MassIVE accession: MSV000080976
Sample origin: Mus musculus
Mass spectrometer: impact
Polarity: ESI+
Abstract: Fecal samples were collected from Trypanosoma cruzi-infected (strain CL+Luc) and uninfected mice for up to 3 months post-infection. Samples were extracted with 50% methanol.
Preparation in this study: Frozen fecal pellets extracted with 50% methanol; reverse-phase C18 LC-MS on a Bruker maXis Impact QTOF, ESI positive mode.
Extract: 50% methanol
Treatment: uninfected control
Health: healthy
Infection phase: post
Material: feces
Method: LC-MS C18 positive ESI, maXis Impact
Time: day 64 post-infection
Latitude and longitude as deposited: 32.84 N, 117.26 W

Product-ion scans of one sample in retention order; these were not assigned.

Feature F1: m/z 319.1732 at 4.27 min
m/z:
148.081,194.085,150.096,108.085,166.091,136.081,168.106,178.091,126.096,164.075,134.064,176.075,149.084,196.101,83.092,138.096,132.085,135.073,275.179,167.095,233.170,107.089,106.069,169.106,147.122,124.078,133.109,134.103,145.107,152.076,120.086,261.166,119.091,173.139,172.125,273.163
Intensity:
100,76,69,66,63,62,48,32,30,21,20,19,17,16,14,11,9,8,8,7,6,6,6,6,6,6,5,5,5,5,5,5,4,4,4,4

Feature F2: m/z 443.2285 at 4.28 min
m/z:
177.059,145.033,178.062,265.158
Intensity:
100,32,11,9

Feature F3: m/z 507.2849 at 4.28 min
m/z:
507.278,382.261,435.260,221.157,126.027,120.086,383.267,203.147,144.106,175.152,436.262,86.104,137.102,119.090,408.111,185.137,180.107,381.276,450.159,109.107,85.035,121.106,133.107,243.139,147.119,116.078,123.086,505.323,346.174,162.117,201.129,137.062,263.143,323.178,215.144,187.150
Intensity:
100,32,31,20,16,14,11,9,8,6,6,4,4,4,4,4,4,4,4,4,3,3,3,3,3,3,3,3,3,3,2,2,2,2,2,2

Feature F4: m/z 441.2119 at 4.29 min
m/z:
177.059,145.033,178.062,265.158,149.065,117.038
Intensity:
100,37,13,9,5,4

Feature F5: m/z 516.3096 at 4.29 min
m/z:
126.027,462.269,337.255,161.137,480.281,159.122,319.247,463.271,355.266,147.121,338.259,208.068,213.170,199.151,356.270,173.138,145.107,320.250,135.122,175.152,227.147,300.130,133.106,185.138,227.182,177.131,481.285,189.131,309.262,197.136,175.116,229.162,120.088,163.117,314.145,241.162
Intensity:
100,64,63,28,26,22,22,21,21,16,16,15,11,10,9,9,9,8,8,8,8,8,7,7,7,7,7,6,6,6,5,5,5,5,5,5

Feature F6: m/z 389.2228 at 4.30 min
m/z:
317.196,318.201,331.211
Intensity:
100,15,6

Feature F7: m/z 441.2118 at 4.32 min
m/z:
177.059,145.033,178.062,265.158,117.038
Intensity:
100,35,11,8,5

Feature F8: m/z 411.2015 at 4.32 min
m/z:
177.059,147.049,145.033,178.063,235.148,265.159,148.052,149.064,117.038
Intensity:
100,46,39,11,11,6,5,5,4

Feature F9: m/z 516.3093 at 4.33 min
m/z:
126.027,462.270,337.256,480.281,319.245,463.272,208.067,355.267,161.137,159.122,338.260,199.153,147.122,175.116,173.138,227.182,177.133,145.106,211.151,213.169,185.137,481.286,116.077,171.118,175.154,437.302,191.147,189.132,227.146,356.272,229.159,133.106,157.106,320.245,300.129,288.132
Intensity:
100,79,69,31,24,24,22,20,20,19,19,16,16,12,12,11,10,10,10,10,10,10,9,8,8,8,8,8,8,8,8,7,7,7,7,7

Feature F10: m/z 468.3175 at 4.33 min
m/z:
156.081,110.077,342.160,466.294,422.302,180.107,297.165,86.102,199.184,344.176,466.236,343.168,166.091,345.184,159.098,193.102,120.087,125.100,119.089,157.083,349.174,111.079,109.108,205.097,421.288,136.085,177.059,151.113,207.116,245.193,341.156,121.069,145.108,133.106,420.285,188.153
Intensity:
100,49,26,19,18,15,13,13,11,9,8,7,7,7,6,6,6,6,6,5,5,5,5,5,5,5,5,4,4,4,4,4,4,4,4,4

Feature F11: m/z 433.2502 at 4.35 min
m/z:
361.223,362.226,351.191
Intensity:
100,17,4

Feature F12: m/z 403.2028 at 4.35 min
m/z:
331.175,403.197,332.179,273.171,345.188,120.085
Intensity:
100,96,12,8,7,5

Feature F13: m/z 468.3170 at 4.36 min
m/z:
156.082,110.076,422.304,180.106,109.106,157.084,466.296,157.139,120.086,423.307,111.080,343.175,173.125,155.110
Intensity:
100,49,13,12,7,7,7,5,5,5,4,4,4,4

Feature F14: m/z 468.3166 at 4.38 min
m/z:
156.082,110.076,422.303,157.084,180.105,423.303,86.102,466.287,217.136,244.170,157.140
Intensity:
100,55,16,9,8,7,5,5,5,5,4

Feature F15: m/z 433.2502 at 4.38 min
m/z:
433.244,361.223,362.226,247.089,351.186,369.199,229.078
Intensity:
100,91,23,5,5,4,4

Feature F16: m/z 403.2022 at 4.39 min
m/z:
331.175,403.197,332.178,345.193,273.170,120.086,137.064,401.285,121.109,143.089,401.225
Intensity:
100,90,19,11,11,7,5,5,4,4,4

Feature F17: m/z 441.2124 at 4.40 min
m/z:
177.059,145.033,178.062,265.158,117.039
Intensity:
100,34,12,7,5

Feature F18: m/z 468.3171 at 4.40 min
m/z:
156.081,110.076,422.304,180.107,157.084,466.293,86.103,423.307,95.066
Intensity:
100,64,17,10,8,7,6,6,5

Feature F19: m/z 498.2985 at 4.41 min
m/z:
184.078,462.269,337.255,126.026,185.081,371.127,125.005,86.104,319.242,208.067
Intensity:
100,15,12,10,8,8,7,5,5,4

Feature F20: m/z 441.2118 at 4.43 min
m/z:
177.059,145.033,178.062,265.158
Intensity:
100,33,12,8

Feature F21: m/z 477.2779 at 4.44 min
m/z:
405.249,406.250,351.188,369.196,399.128,126.027,126.096,125.088
Intensity:
100,23,7,6,5,5,4,4

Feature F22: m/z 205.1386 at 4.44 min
m/z:
164.036,173.041,182.046,197.016,107.054,155.031,147.049,150.038,179.004,131.054,103.060,160.996,91.060,159.045,168.046,115.980,185.042
Intensity:
100,47,29,16,14,13,11,11,10,10,8,6,6,5,5,4,4

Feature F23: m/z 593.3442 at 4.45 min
m/z:
343.168,344.174,591.320,468.251,345.178,469.258,466.236,467.243
Intensity:
100,59,21,12,12,9,7,7

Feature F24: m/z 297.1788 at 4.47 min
m/z:
285.164,124.080,110.065,211.128,164.076,125.087,271.147,212.131,126.096,136.081,286.166,270.137,225.144,283.146,226.146,284.150,179.064,135.123,236.145,81.065,155.090,166.092,180.104,159.120,120.086,224.134,210.121,269.108,93.081,107.093,107.052,121.070,131.089,272.150,269.142,282.144
Intensity:
100,79,46,45,38,33,33,32,32,27,24,21,17,17,14,14,14,13,11,9,9,9,9,9,8,8,8,7,7,7,7,7,7,7,6,6

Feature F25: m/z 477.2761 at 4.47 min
m/z:
477.270,405.250,406.254,351.186,187.149,369.199,116.077,337.256,451.171,120.085,462.275,370.202,433.160
Intensity:
100,73,14,8,5,5,5,4,4,4,4,4,3

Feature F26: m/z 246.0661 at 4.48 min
m/z:
228.051,194.065,182.064,229.053,212.075,184.081,230.048,204.050,246.063,213.084
Intensity:
100,11,10,9,9,6,6,5,5,4

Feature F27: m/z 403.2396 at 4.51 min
m/z:
331.212,332.216
Intensity:
100,18

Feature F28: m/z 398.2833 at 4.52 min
m/z:
331.212,131.075,396.246,396.273,132.079,361.284,103.081,346.089,395.239,120.088,263.086,105.074,133.107,365.311,344.262,273.182,145.068,159.086,331.167,289.184,206.081,116.077,109.105,309.086,147.086
Intensity:
100,85,12,12,10,9,8,8,7,6,6,6,5,5,5,5,5,5,5,4,4,4,4,4,4

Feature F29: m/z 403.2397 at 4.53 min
m/z:
331.213,332.216
Intensity:
100,17

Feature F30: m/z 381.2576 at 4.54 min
m/z:
131.075,103.081,213.132,379.255,231.144,145.107,120.088,79.062,81.076,132.078,232.141,379.210,133.105,365.242,95.089,185.137,123.085,269.106,362.247,369.202,159.085,85.070,149.064,93.073,198.106,147.049,107.091,119.092,315.103,283.180
Intensity:
100,32,16,11,10,8,6,6,6,6,6,5,5,5,5,5,5,5,5,5,5,5,5,5,5,4,4,4,4,4
